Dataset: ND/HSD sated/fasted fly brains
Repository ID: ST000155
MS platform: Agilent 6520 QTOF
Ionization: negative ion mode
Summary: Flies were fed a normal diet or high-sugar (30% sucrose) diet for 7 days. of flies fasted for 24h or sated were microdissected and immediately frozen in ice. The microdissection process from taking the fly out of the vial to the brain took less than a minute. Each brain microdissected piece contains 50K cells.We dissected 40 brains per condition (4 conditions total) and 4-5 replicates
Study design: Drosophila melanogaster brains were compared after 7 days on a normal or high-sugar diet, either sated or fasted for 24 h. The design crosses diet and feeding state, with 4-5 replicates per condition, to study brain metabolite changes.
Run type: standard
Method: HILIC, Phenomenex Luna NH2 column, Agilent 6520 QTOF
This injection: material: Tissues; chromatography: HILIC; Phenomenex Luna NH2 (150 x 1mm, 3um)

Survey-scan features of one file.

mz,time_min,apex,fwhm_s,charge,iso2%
199.170,5.20,7.5e2,51,-,-
233.922,5.22,1.3e3,41,-,-
235.182,5.22,7.1e2,14,-,-
335.899,5.22,5.3e2,15,-,-
330.912,5.22,5.2e2,13,-,-
435.082,5.23,6.6e2,21,-,-
209.073,5.23,6.3e2,4,-,-
1031.973,5.28,1.1e3,13,-,-
212.915,5.28,5.4e2,4,-,-
396.856,5.28,5.3e2,23,-,-
214.913,5.30,5.3e2,12,-,-
249.033,5.33,1.1e3,8,-,-
171.102,5.33,8.4e2,10,-,-
605.997,5.33,5.7e2,50,-,-
1030.012,5.37,1.3e3,40,-,-
312.910,5.37,7.4e2,6,-,-
265.148,5.37,7.4e2,25,-,-
212.072,5.37,7.2e2,35,-,-
129.091,5.37,6.9e2,40,-,-
259.922,5.37,5.2e2,32,-,-
354.854,5.38,5.5e2,79,-,-
150.936,5.42,6.4e2,40,-,-
205.158,5.42,6.2e2,31,-,-
253.217,5.42,6.0e2,7,-,-
287.912,5.42,5.8e2,33,-,-
193.053,5.43,1.1e3,33,-,-
234.923,5.43,9.6e2,16,-,-
224.057,5.43,6.9e2,11,-,-
173.077,5.45,5.7e2,50,-,-
138.940,5.48,1.1e3,13,-,-
337.895,5.48,6.7e2,54,-,-
335.904,5.48,6.4e2,28,-,-
253.023,5.50,5.7e2,18,-,-
174.057,5.50,5.6e2,43,-,-
261.057,5.53,1.2e3,10,-,-
177.039,5.53,9.4e2,26,-,-
152.934,5.53,5.7e2,39,-,-
293.173,5.53,5.7e2,17,-,-
233.924,5.55,1.3e3,17,-,-
193.055,5.55,9.3e2,7,-,-
214.912,5.57,7.6e2,17,-,-
285.045,5.57,7.4e2,5,-,-
186.973,5.57,7.4e2,37,-,-
134.975,5.57,6.9e2,11,-,-
358.878,5.58,7.1e2,41,-,-
176.928,5.62,1.2e3,73,-,-
254.957,5.62,7.2e2,39,-,-
301.216,5.65,1.1e3,25,-,-
253.219,5.65,9.4e2,15,-,-
313.221,5.65,8.7e2,11,-,-
706.993,5.65,6.9e2,26,-,-
386.816,5.65,5.3e2,36,-,-
352.858,5.67,8.5e2,39,-,-
235.182,5.67,8.5e2,11,-,-
205.161,5.68,6.5e2,9,-,-
275.106,5.68,6.4e2,11,-,-
253.215,5.70,9.0e2,23,-,-
257.924,5.70,5.2e2,53,-,-
312.905,5.72,8.2e2,23,-,-
396.862,5.72,6.2e2,10,-,-
314.221,5.72,6.1e2,10,-,-
143.106,5.73,1.2e3,13,-,-
193.055,5.75,1.2e3,22,-,-
253.018,5.75,5.9e2,19,-,-
303.230,5.77,1.1e3,8,-,-
121.029,5.77,8.9e2,43,-,-
254.905,5.77,8.7e2,7,-,-
129.092,5.77,7.6e2,13,-,-
297.244,5.78,6.9e2,31,-,-
293.175,5.78,6.5e2,15,-,-
230.981,5.78,5.4e2,11,-,-
335.899,5.80,6.1e2,22,-,-
269.244,5.83,6.7e2,5,-,-
234.924,5.87,1.0e3,18,-,-
396.859,5.88,6.2e2,11,-,-
312.907,5.90,6.6e2,13,-,-
254.902,5.92,7.6e2,6,-,-
352.852,5.92,5.7e2,11,-,-
275.105,5.92,5.5e2,16,-,-
242.219,5.93,6.9e2,38,-,-
288.908,5.95,1.2e3,278,-,-
152.935,5.97,7.0e2,31,-,-
234.921,5.98,1.1e3,23,-,-
199.169,5.98,6.1e2,8,-,-
303.234,6.00,1.0e3,14,-,-
204.911,6.02,8.2e2,14,-,-
209.067,6.03,7.9e2,45,-,-
205.159,6.03,7.8e2,37,-,-
285.046,6.07,1.1e3,62,-,-
177.038,6.07,9.1e2,24,-,-
150.934,6.08,6.3e2,12,-,-
138.019,6.08,5.3e2,12,-,-
253.019,6.10,7.7e2,17,-,-
330.916,6.10,5.8e2,5,-,-
230.917,6.12,5.4e2,16,-,-
807.989,6.13,7.3e2,29,-,-
185.154,6.13,6.4e2,17,-,-
958.963,6.15,7.0e2,12,-,-
297.242,6.15,6.4e2,13,-,-
212.912,6.17,7.2e2,20,-,-
352.858,6.17,6.9e2,12,-,-
230.989,6.17,5.3e2,22,-,-
310.899,6.18,7.4e2,11,-,-
212.072,6.18,6.7e2,12,-,-
158.127,6.18,5.9e2,21,-,-
257.923,6.22,7.6e2,59,-,-
138.941,6.23,1.1e3,47,-,-
254.954,6.23,8.5e2,6,-,-
958.969,6.25,9.5e2,32,-,-
114.926,6.25,8.2e2,15,-,-
358.875,6.25,6.4e2,7,-,-
314.220,6.27,1.2e3,38,-,-
1042.040,6.27,1.1e3,11,-,-
1015.984,6.27,1.1e3,68,-,-
254.904,6.27,1.1e3,20,-,-
233.921,6.27,1.0e3,12,-,-
212.917,6.28,6.0e2,9,-,-
302.218,6.30,5.6e2,28,-,-
186.974,6.40,9.0e2,31,-,-
312.903,6.40,8.3e2,31,-,-
209.069,6.40,8.0e2,7,-,-
262.069,6.40,5.4e2,4,-,-
134.972,6.42,1.0e3,52,-,-
254.955,6.42,8.8e2,5,-,-
280.988,6.42,5.3e2,9,-,-
234.924,6.43,1.0e3,13,-,-
254.902,6.43,1.0e3,7,-,-
152.932,6.43,8.0e2,12,-,-
121.030,6.43,7.7e2,30,-,-
354.852,6.43,6.4e2,40,-,-
129.092,6.43,6.3e2,24,-,-
997.014,6.45,1.3e3,148,-,-
120.038,6.45,1.0e3,11,-,-
388.811,6.45,6.4e2,16,-,-
209.934,6.45,5.7e2,24,-,-
230.914,6.45,5.7e2,16,-,-
605.998,6.45,5.3e2,13,-,-
261.059,6.47,1.2e3,13,-,-
807.986,6.47,6.0e2,11,-,-
358.880,6.48,6.4e2,42,-,-
122.967,6.50,8.9e2,6,-,-
447.131,6.50,8.7e2,14,-,-
205.157,6.50,8.1e2,18,-,-
137.936,6.50,6.8e2,10,-,-
150.937,6.52,9.3e2,21,-,-
435.081,6.52,5.8e2,10,-,-
265.028,6.52,5.6e2,6,-,-
241.214,6.52,5.4e2,6,-,-
212.074,6.53,6.5e2,44,-,-
261.056,6.55,8.7e2,37,-,-
254.959,6.55,6.9e2,6,-,-
706.994,6.55,6.0e2,52,-,-
177.036,6.57,8.6e2,21,-,-
265.146,6.58,6.4e2,19,-,-
186.974,6.60,7.6e2,19,-,-
241.216,6.60,6.0e2,7,-,-
196.904,6.60,5.5e2,13,-,-
152.938,6.62,7.9e2,10,-,-
435.085,6.62,5.8e2,10,-,-
301.217,6.63,1.3e3,25,-,-
135.971,6.63,9.7e2,25,-,-
230.989,6.63,6.3e2,10,-,-
330.914,6.65,6.7e2,10,-,-
193.057,6.67,1.2e3,9,-,-
156.949,6.67,1.2e3,11,-,-
209.068,6.70,7.1e2,24,-,-
352.859,6.70,6.4e2,11,-,-
214.909,6.70,5.4e2,9,-,-
213.186,6.72,1.2e3,18,-,-
254.954,6.72,6.0e2,11,-,-
997.014,6.73,1.3e3,161,-,-
794.006,6.73,8.8e2,4,-,-
807.990,6.73,7.2e2,19,-,-
312.902,6.73,6.6e2,5,-,-
256.238,6.77,6.0e2,16,-,-
337.897,6.78,5.8e2,42,-,-
156.945,6.83,9.8e2,11,-,-
212.912,6.83,6.7e2,29,-,-
352.853,6.85,8.9e2,27,-,-
254.959,6.85,8.5e2,17,-,-
310.899,6.85,8.2e2,38,-,-
253.019,6.85,6.5e2,16,-,-
301.213,6.87,7.6e2,7,-,-
152.933,6.87,5.9e2,16,-,-
176.929,6.88,9.3e2,75,-,-
205.161,6.88,6.3e2,14,-,-
605.995,6.88,5.5e2,29,-,-
186.971,6.95,7.6e2,12,-,-
138.940,6.97,1.0e3,69,-,-
435.084,6.97,6.7e2,42,-,-
417.076,6.97,6.5e2,8,-,-
204.910,6.97,5.9e2,10,-,-
358.879,6.98,6.1e2,15,-,-
256.234,6.98,6.0e2,20,-,-
967.994,7.02,1.3e3,8,-,-
150.934,7.02,6.2e2,7,-,-
257.927,7.05,7.7e2,15,-,-
230.917,7.05,5.9e2,30,-,-
177.041,7.07,7.9e2,23,-,-
259.922,7.08,5.4e2,16,-,-
212.076,7.12,6.9e2,37,-,-
193.051,7.13,1.0e3,8,-,-
254.954,7.13,8.4e2,16,-,-
339.030,7.13,5.3e2,6,-,-
121.028,7.17,8.3e2,20,-,-
135.969,7.18,9.7e2,24,-,-
235.181,7.20,8.7e2,89,-,-
152.937,7.20,7.4e2,33,-,-
297.184,7.20,6.5e2,11,-,-
138.017,7.20,5.9e2,34,-,-
287.912,7.20,5.8e2,14,-,-
212.912,7.22,7.9e2,17,-,-
205.161,7.22,7.1e2,8,-,-
209.070,7.22,6.7e2,13,-,-
352.861,7.22,5.7e2,13,-,-
115.076,7.23,1.2e3,12,-,-
337.898,7.23,7.9e2,16,-,-
285.185,7.23,7.4e2,17,-,-
358.879,7.23,6.7e2,8,-,-
150.935,7.23,5.5e2,9,-,-
173.077,7.23,5.3e2,53,-,-
241.218,7.25,5.7e2,6,-,-
177.040,7.27,9.1e2,22,-,-
235.183,7.27,7.1e2,10,-,-
253.019,7.28,8.5e2,28,-,-
205.159,7.28,7.0e2,22,-,-
388.817,7.30,5.7e2,43,-,-
188.938,7.30,5.4e2,14,-,-
386.818,7.30,5.2e2,32,-,-
137.935,7.32,5.8e2,38,-,-
1031.983,7.35,1.1e3,4,-,-
794.011,7.35,1.1e3,7,-,-
706.998,7.35,6.0e2,23,-,-
204.912,7.37,7.9e2,16,-,-
417.074,7.38,7.6e2,21,-,-
330.907,7.38,5.9e2,12,-,-
198.955,7.38,5.7e2,16,-,-
212.073,7.40,8.7e2,23,-,-
150.938,7.40,5.7e2,12,-,-
254.961,7.42,8.0e2,13,-,-
121.031,7.42,6.0e2,7,-,-
254.903,7.52,8.9e2,26,-,-
212.915,7.52,6.8e2,7,-,-
352.855,7.52,6.3e2,29,-,-
310.898,7.53,5.5e2,17,-,-
254.957,7.55,8.3e2,13,-,-
1030.014,7.57,1.1e3,22,-,-
330.910,7.57,6.5e2,19,-,-
794.015,7.58,9.1e2,6,-,-
605.997,7.58,6.5e2,44,-,-
706.992,7.58,6.2e2,40,-,-
807.995,7.58,6.1e2,26,-,-
727.990,7.58,5.2e2,33,-,-
185.153,7.60,7.5e2,25,-,-
287.911,7.60,6.1e2,112,-,-
212.913,7.65,5.6e2,12,-,-
199.172,7.65,5.3e2,7,-,-
288.907,7.68,1.1e3,4,-,-
188.936,7.70,7.6e2,11,-,-
198.953,7.70,6.3e2,6,-,-
354.853,7.72,7.1e2,22,-,-
177.038,7.73,7.8e2,11,-,-
335.901,7.73,6.0e2,20,-,-
254.953,7.75,5.6e2,6,-,-
234.922,7.77,1.2e3,76,-,-
241.217,7.77,5.3e2,17,-,-
249.031,7.80,1.2e3,20,-,-
152.933,7.82,6.4e2,14,-,-
310.900,7.82,5.9e2,8,-,-
230.917,7.82,5.5e2,11,-,-
352.852,7.85,8.0e2,13,-,-
214.910,7.87,7.4e2,8,-,-
155.944,7.88,1.2e3,5,-,-
285.046,7.88,9.7e2,23,-,-
352.854,7.90,7.8e2,8,-,-
205.158,7.90,7.0e2,18,-,-
212.072,7.90,6.9e2,9,-,-
233.921,7.92,1.0e3,16,-,-
254.961,7.92,7.4e2,8,-,-
313.182,7.93,1.3e3,14,-,-
254.902,7.93,1.1e3,16,-,-
337.900,7.93,5.2e2,13,-,-
172.141,7.98,6.5e2,28,-,-
174.061,7.98,5.2e2,14,-,-
958.978,8.00,9.4e2,7,-,-
150.935,8.00,6.1e2,17,-,-
727.991,8.02,6.1e2,20,-,-
706.998,8.02,5.4e2,25,-,-
358.877,8.03,7.4e2,24,-,-
188.937,8.03,6.6e2,9,-,-
199.170,8.08,7.5e2,11,-,-
312.906,8.10,8.2e2,62,-,-
254.907,8.12,1.1e3,6,-,-
285.044,8.12,8.7e2,25,-,-
122.968,8.13,8.3e2,9,-,-
310.899,8.13,7.6e2,26,-,-
212.916,8.13,6.4e2,12,-,-
280.981,8.13,6.1e2,7,-,-
358.881,8.15,8.7e2,17,-,-
265.148,8.15,7.4e2,15,-,-
241.217,8.15,6.2e2,18,-,-
152.936,8.17,1.0e3,19,-,-
352.853,8.17,6.7e2,7,-,-
257.924,8.17,6.6e2,29,-,-
330.914,8.17,6.6e2,10,-,-
212.072,8.17,6.1e2,13,-,-
216.921,8.17,5.9e2,17,-,-
233.920,8.18,1.3e3,9,-,-
234.922,8.18,1.2e3,19,-,-
134.972,8.18,1.2e3,41,-,-
958.973,8.18,9.2e2,62,-,-
205.160,8.18,6.9e2,12,-,-
230.915,8.18,6.2e2,6,-,-
137.935,8.18,6.0e2,50,-,-
254.903,8.20,1.0e3,8,-,-
256.235,8.20,5.8e2,35,-,-
253.019,8.22,7.1e2,7,-,-
337.899,8.22,6.2e2,14,-,-
121.029,8.23,8.7e2,33,-,-
254.955,8.23,8.6e2,22,-,-
212.076,8.23,7.3e2,36,-,-
272.879,8.23,6.8e2,17,-,-
386.817,8.23,5.9e2,19,-,-
199.169,8.25,8.9e2,72,-,-
180.990,8.27,5.6e2,7,-,-
188.939,8.28,9.0e2,55,-,-
335.897,8.28,5.3e2,23,-,-
254.907,8.30,1.1e3,15,-,-
177.038,8.30,9.4e2,26,-,-
150.941,8.30,5.3e2,6,-,-
233.924,8.33,1.2e3,40,-,-
234.924,8.33,1.1e3,12,-,-
138.018,8.33,5.5e2,26,-,-
209.934,8.35,5.8e2,26,-,-
186.975,8.37,7.6e2,12,-,-
435.083,8.37,7.5e2,10,-,-
605.998,8.37,5.5e2,17,-,-
330.910,8.37,5.2e2,14,-,-
124.990,8.42,5.5e2,8,-,-
212.915,8.45,6.1e2,17,-,-
230.917,8.45,5.4e2,17,-,-
352.857,8.47,7.6e2,17,-,-
233.155,8.47,6.9e2,7,-,-
338.895,8.47,5.4e2,23,-,-
261.058,8.50,8.6e2,28,-,-
114.924,8.52,6.2e2,20,-,-
174.056,8.52,5.6e2,17,-,-
352.851,8.55,6.2e2,6,-,-
177.039,8.57,1.1e3,24,-,-
268.155,8.58,8.5e2,11,-,-
168.962,8.62,5.7e2,11,-,-
281.248,8.63,5.9e2,25,-,-
337.897,8.63,5.5e2,18,-,-
285.045,8.65,8.5e2,39,-,-
234.921,8.67,1.1e3,22,-,-
271.086,8.67,7.2e2,6,-,-
196.928,8.68,5.5e2,6,-,-
209.071,8.72,6.7e2,14,-,-
314.901,8.72,5.8e2,4,-,-
330.984,8.72,5.6e2,11,-,-
380.971,8.72,5.4e2,11,-,-
254.955,8.73,8.6e2,14,-,-
253.020,8.75,7.5e2,32,-,-
352.856,8.75,6.1e2,33,-,-
325.020,8.75,5.5e2,9,-,-
794.011,8.77,1.3e3,6,-,-
1031.983,8.77,9.8e2,43,-,-
261.060,8.77,9.7e2,10,-,-
212.071,8.77,6.6e2,11,-,-
354.848,8.82,7.0e2,12,-,-
261.057,8.82,6.7e2,19,-,-
256.236,8.82,6.5e2,17,-,-
337.901,8.82,5.9e2,24,-,-
180.990,8.82,5.2e2,22,-,-
312.904,8.85,6.8e2,32,-,-
335.900,8.87,5.8e2,17,-,-
186.973,8.88,1.1e3,81,-,-
193.052,8.90,1.2e3,37,-,-
234.923,8.90,8.9e2,13,-,-
330.909,8.90,5.4e2,14,-,-
211.063,8.93,5.5e2,14,-,-
120.038,8.95,1.2e3,50,-,-
388.815,9.02,6.3e2,18,-,-
254.958,9.07,1.2e3,37,-,-
61.989,9.07,6.7e2,24,-,-
150.937,9.07,5.9e2,7,-,-
129.092,9.08,9.7e2,14,-,-
280.988,9.08,6.0e2,26,-,-
354.850,9.10,5.5e2,25,-,-
171.140,9.12,9.6e2,9,-,-
254.904,9.13,1.1e3,45,-,-
241.219,9.13,5.4e2,14,-,-
152.937,9.13,5.3e2,9,-,-
256.237,9.15,5.4e2,9,-,-
192.069,9.17,5.6e2,17,-,-
214.909,9.20,8.3e2,17,-,-
1015.984,9.20,7.3e2,14,-,-
152.934,9.22,5.3e2,7,-,-
227.200,9.23,7.7e2,16,-,-
358.879,9.25,7.3e2,15,-,-
